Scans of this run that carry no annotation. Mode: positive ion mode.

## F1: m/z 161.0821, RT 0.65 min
161.082 : 100
120.056 : 87
93.045 : 61
68.050 : 35
96.045 : 28
121.064 : 26
119.060 : 19
134.071 : 18
95.061 : 17
54.035 : 13

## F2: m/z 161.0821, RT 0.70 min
120.056 : 100
161.082 : 100
93.045 : 73
68.050 : 45
96.045 : 29
121.064 : 26
134.071 : 26
119.061 : 12
95.061 : 12
92.050 : 9

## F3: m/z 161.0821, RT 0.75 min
161.082 : 100
120.056 : 98
93.045 : 62
68.050 : 40
121.064 : 33
96.045 : 27
95.061 : 23
119.061 : 22
134.071 : 20
69.045 : 16

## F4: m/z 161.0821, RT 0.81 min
161.082 : 100
120.055 : 90
93.045 : 56
121.063 : 38
68.050 : 32
134.071 : 21
79.029 : 20
95.060 : 17
96.044 : 16
119.060 : 15

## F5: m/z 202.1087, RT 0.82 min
161.082 : 100
202.109 : 13
120.056 : 13
159.116 : 5
162.087 : 5
145.101 : 4
93.045 : 4
179.093 : 4
121.064 : 4
119.060 : 3

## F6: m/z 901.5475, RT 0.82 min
545.218 : 100
573.213 : 26
499.213 : 24
529.223 : 24
517.223 : 23
546.221 : 17
605.238 : 11
555.203 : 8
527.208 : 6
69.070 : 6

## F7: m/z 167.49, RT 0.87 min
134.920 : 100
79.022 : 57
152.930 : 30
78.014 : 29
157.011 : 21
61.011 : 20
116.909 : 19
150.951 : 18
90.948 : 17
62.991 : 17

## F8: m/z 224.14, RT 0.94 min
62.019 : 100
224.139 : 46
165.007 : 29
71.930 : 16
61.011 : 13
90.948 : 12
118.925 : 11
55.935 : 10
72.938 : 9
137.012 : 8

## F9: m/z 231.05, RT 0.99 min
114.091 : 100
85.980 : 56
131.118 : 21
213.159 : 11
231.048 : 11
55.055 : 6
214.143 : 5
101.060 : 4
61.011 : 3
96.081 : 3

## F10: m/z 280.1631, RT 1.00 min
280.163 : 100
149.023 : 11
61.011 : 2
62.019 : 1
155.176 : 1
104.127 : 1
172.788 : 1

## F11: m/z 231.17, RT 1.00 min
114.092 : 100
131.118 : 20
85.980 : 18
213.160 : 11
214.144 : 6
55.055 : 4
101.060 : 4
115.095 : 3
96.081 : 3
83.050 : 2

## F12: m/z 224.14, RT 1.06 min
62.019 : 100
224.139 : 69
165.007 : 31
71.930 : 15
61.011 : 10
90.948 : 10
137.012 : 10
118.925 : 9
72.938 : 8
55.935 : 8

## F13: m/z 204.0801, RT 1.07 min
204.080 : 100
97.064 : 13
125.095 : 13
126.103 : 7
83.048 : 7
162.033 : 7
84.081 : 6
150.951 : 5
84.960 : 4
110.072 : 4

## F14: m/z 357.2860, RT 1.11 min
227.175 : 100
114.092 : 88
244.202 : 54
357.286 : 49
340.259 : 36
131.118 : 32
209.165 : 23
339.275 : 14
96.081 : 13
322.249 : 12

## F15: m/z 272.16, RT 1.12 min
272.160 : 100
254.150 : 43
170.092 : 27
212.140 : 25
188.103 : 6
211.108 : 4
128.082 : 2
255.153 : 2
210.124 : 2
149.963 : 1

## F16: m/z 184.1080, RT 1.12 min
152.082 : 100
184.108 : 87
84.081 : 72
135.055 : 9
142.086 : 7
110.060 : 6
110.072 : 5
123.092 : 5
109.076 : 4
153.085 : 3

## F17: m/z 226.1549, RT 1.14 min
226.155 : 100
142.097 : 32
96.081 : 16
114.091 : 13
208.145 : 10
209.165 : 9
166.007 : 7
167.003 : 5
64.015 : 4
126.103 : 4

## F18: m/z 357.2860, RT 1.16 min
227.175 : 100
114.092 : 97
244.202 : 53
357.286 : 49
340.259 : 34
131.118 : 29
209.164 : 21
96.081 : 17
339.275 : 14
322.248 : 13

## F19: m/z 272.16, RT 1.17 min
272.160 : 100
254.149 : 48
212.139 : 26
170.092 : 23
188.103 : 9
149.963 : 8
126.103 : 7
222.124 : 7
193.953 : 7
240.134 : 6

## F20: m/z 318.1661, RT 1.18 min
318.166 : 100
268.129 : 60
300.155 : 34
286.139 : 26
240.134 : 23
258.145 : 18
190.040 : 17
226.119 : 13
139.988 : 4
170.093 : 4

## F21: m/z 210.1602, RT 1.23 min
210.160 : 100
126.103 : 13
154.098 : 3
166.134 : 2
112.076 : 2
84.081 : 1
127.106 : 1
84.056 : 1
178.097 : 1
192.149 : 1

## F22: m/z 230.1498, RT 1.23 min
184.145 : 100
230.150 : 29
212.139 : 21
194.129 : 14
185.148 : 5
144.113 : 3
126.103 : 3
58.066 : 2
128.082 : 2
60.056 : 1

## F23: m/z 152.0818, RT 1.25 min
152.082 : 100
110.060 : 49
84.081 : 39
110.072 : 17
125.071 : 14
61.011 : 6
69.009 : 5
123.008 : 4
82.066 : 4
135.055 : 4

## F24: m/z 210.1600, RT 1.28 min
210.160 : 100
126.103 : 14
152.082 : 13
154.097 : 3
166.134 : 2
112.076 : 2
127.106 : 1
84.056 : 1
84.081 : 1
192.149 : 1

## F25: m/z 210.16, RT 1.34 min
210.160 : 100
84.081 : 54
126.103 : 12
152.082 : 3
154.097 : 2
112.076 : 2
166.134 : 2
101.071 : 1
127.106 : 1
84.056 : 1

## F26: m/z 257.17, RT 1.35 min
210.124 : 100
225.147 : 69
184.108 : 65
257.168 : 26
134.956 : 22
150.951 : 18
211.127 : 18
224.139 : 18
226.150 : 14
178.946 : 11

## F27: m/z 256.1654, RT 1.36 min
256.165 : 100
210.124 : 84
225.147 : 71
184.108 : 52
224.139 : 15
166.134 : 13
134.956 : 9
197.116 : 6
166.097 : 5
211.127 : 5

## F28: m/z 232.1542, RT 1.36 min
114.091 : 100
214.144 : 27
132.102 : 19
101.060 : 6
55.055 : 6
96.081 : 4
69.070 : 4
115.075 : 4
115.095 : 3
83.050 : 2

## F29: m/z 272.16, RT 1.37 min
222.123 : 100
156.077 : 79
214.119 : 72
240.134 : 62
272.160 : 45
99.081 : 36
180.113 : 34
254.150 : 27
182.093 : 27
170.092 : 23

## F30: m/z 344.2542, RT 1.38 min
114.092 : 100
227.175 : 36
131.118 : 20
326.243 : 14
244.202 : 12
228.159 : 11
327.227 : 11
96.081 : 6
89.060 : 5
214.143 : 3

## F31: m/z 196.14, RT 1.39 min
118.925 : 100
90.948 : 79
136.935 : 61
61.011 : 47
105.917 : 41
151.959 : 36
79.022 : 31
72.938 : 30
55.935 : 26
133.948 : 20

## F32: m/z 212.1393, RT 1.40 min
166.134 : 100
194.129 : 27
84.081 : 18
212.139 : 17
126.103 : 7
167.137 : 6
69.034 : 2
195.132 : 2
109.076 : 2
58.066 : 1

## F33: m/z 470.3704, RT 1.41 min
114.092 : 100
227.175 : 86
357.286 : 50
244.202 : 49
470.370 : 46
209.165 : 46
340.259 : 40
322.249 : 35
453.344 : 25
131.118 : 20

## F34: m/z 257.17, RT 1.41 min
210.124 : 100
184.108 : 68
225.147 : 67
257.169 : 26
134.956 : 19
211.127 : 19
150.951 : 17
224.139 : 16
226.151 : 14
166.134 : 10

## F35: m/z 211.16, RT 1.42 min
166.134 : 100
194.129 : 26
84.081 : 14
211.164 : 12
126.103 : 12
109.076 : 2
69.034 : 1

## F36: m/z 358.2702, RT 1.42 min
114.092 : 100
228.160 : 67
227.176 : 38
245.186 : 34
358.270 : 21
341.243 : 17
340.260 : 13
132.102 : 12
209.165 : 10
96.081 : 10

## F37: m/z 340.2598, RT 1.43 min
114.092 : 100
209.165 : 78
96.081 : 70
227.175 : 46
340.261 : 35
113.108 : 24
322.249 : 22
226.191 : 12
69.071 : 11
228.160 : 7

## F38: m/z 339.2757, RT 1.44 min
339.276 : 100
114.092 : 28
227.175 : 11
96.081 : 8
209.165 : 5
226.192 : 3
113.108 : 3
131.118 : 2
322.248 : 1
69.071 : 1

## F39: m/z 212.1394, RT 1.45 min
166.134 : 100
194.129 : 26
212.139 : 19
84.081 : 18
126.103 : 7
167.138 : 6
152.107 : 3
69.034 : 2
195.132 : 2
180.113 : 1

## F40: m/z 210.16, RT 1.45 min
210.160 : 100
126.103 : 14
110.071 : 2
166.133 : 2
154.097 : 2
150.102 : 1
186.927 : 1
192.150 : 1
181.049 : 1
65.922 : 1

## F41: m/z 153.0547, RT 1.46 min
125.060 : 100
153.055 : 44
110.036 : 33
139.039 : 12
111.045 : 6
123.008 : 6
111.968 : 6
95.013 : 4
148.977 : 4
130.966 : 4

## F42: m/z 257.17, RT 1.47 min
210.124 : 100
184.108 : 69
225.147 : 63
257.169 : 24
211.127 : 17
224.139 : 17
226.151 : 15
185.112 : 10
166.134 : 9
197.116 : 9

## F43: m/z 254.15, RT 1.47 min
222.124 : 100
180.113 : 34
236.139 : 13
179.105 : 7
194.129 : 7
223.127 : 5
84.081 : 3
110.060 : 3
113.071 : 3
152.118 : 3

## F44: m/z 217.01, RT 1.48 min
157.011 : 100
61.011 : 13
143.070 : 11
69.070 : 10
139.000 : 7
125.060 : 5
97.065 : 5
64.955 : 4
199.004 : 3
79.055 : 3

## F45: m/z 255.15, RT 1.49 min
222.124 : 100
180.113 : 39
223.127 : 23
210.124 : 18
236.139 : 13
225.147 : 12
184.108 : 11
179.105 : 9
194.129 : 7
181.117 : 6

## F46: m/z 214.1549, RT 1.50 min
214.155 : 100
126.103 : 90
196.144 : 65
144.113 : 56
130.098 : 8
88.076 : 7
60.056 : 6
58.066 : 6
197.148 : 5
114.091 : 4

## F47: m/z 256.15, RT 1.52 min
195.132 : 100
84.081 : 29
194.129 : 26
85.085 : 18
196.135 : 14
210.124 : 9
225.147 : 6
134.956 : 6
184.108 : 5
167.137 : 5

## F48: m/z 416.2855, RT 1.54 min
89.060 : 100
133.086 : 33
151.039 : 5
79.022 : 5

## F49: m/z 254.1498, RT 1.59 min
254.150 : 100
194.129 : 67
84.081 : 21
222.124 : 3
166.134 : 3
195.132 : 3
236.140 : 3
146.081 : 2
86.060 : 1

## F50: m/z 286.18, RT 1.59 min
286.176 : 100
254.150 : 73
226.155 : 41
99.081 : 30
188.103 : 15
211.107 : 14
170.092 : 8
255.154 : 7
194.129 : 3
58.066 : 3

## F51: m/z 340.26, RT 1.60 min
209.165 : 100
322.249 : 78
114.091 : 48
340.259 : 46
227.175 : 38
96.081 : 33
113.108 : 16
226.191 : 14
69.070 : 6
323.252 : 6

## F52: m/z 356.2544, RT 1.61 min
114.092 : 100
208.133 : 20
227.175 : 14
85.065 : 12
131.118 : 11
113.060 : 9
96.081 : 7
244.202 : 5
190.123 : 4
240.134 : 3

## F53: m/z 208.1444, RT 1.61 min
208.144 : 100
194.129 : 71
124.087 : 30
168.113 : 19
164.118 : 18
176.118 : 11
203.938 : 8
181.121 : 7
184.969 : 5
150.102 : 4

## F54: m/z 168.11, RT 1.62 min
168.113 : 100
84.056 : 51
124.087 : 22
134.920 : 7
79.022 : 3
152.930 : 2
85.065 : 2
150.103 : 1
116.909 : 1
61.011 : 1

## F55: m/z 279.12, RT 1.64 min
149.023 : 100
279.120 : 50
61.011 : 22
57.071 : 6
130.024 : 6

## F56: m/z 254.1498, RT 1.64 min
254.150 : 100
194.129 : 73
84.081 : 21
222.124 : 7
166.134 : 4
195.132 : 4
180.114 : 3
236.139 : 1
148.957 : 1

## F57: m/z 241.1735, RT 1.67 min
194.129 : 100
168.113 : 69
209.152 : 61
241.174 : 27
195.132 : 22
208.144 : 16
210.156 : 16
169.117 : 11
181.121 : 8
124.087 : 3

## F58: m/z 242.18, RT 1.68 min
195.132 : 100
210.156 : 67
169.117 : 51
168.113 : 29
209.149 : 23
194.129 : 21
196.135 : 11
211.158 : 10
182.125 : 7
170.119 : 6

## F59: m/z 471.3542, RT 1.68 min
114.092 : 100
228.159 : 80
227.175 : 53
358.270 : 49
245.186 : 49
209.165 : 47
471.354 : 46
341.242 : 38
322.249 : 33
453.343 : 29

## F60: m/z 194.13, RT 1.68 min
194.129 : 100
110.072 : 50
150.102 : 14
166.995 : 4
176.118 : 3
185.006 : 3
116.930 : 3
58.066 : 2
134.940 : 2
88.953 : 2

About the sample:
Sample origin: Euphorbiaceae
Mass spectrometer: Q-Exactive Plus
Preparation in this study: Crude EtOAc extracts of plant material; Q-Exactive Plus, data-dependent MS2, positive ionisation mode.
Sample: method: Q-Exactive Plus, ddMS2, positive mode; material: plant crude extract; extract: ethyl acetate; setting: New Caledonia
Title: New Caledonian Euphorbiaceae part1
Tags: euphorbiaceae, new-caledonia
Repository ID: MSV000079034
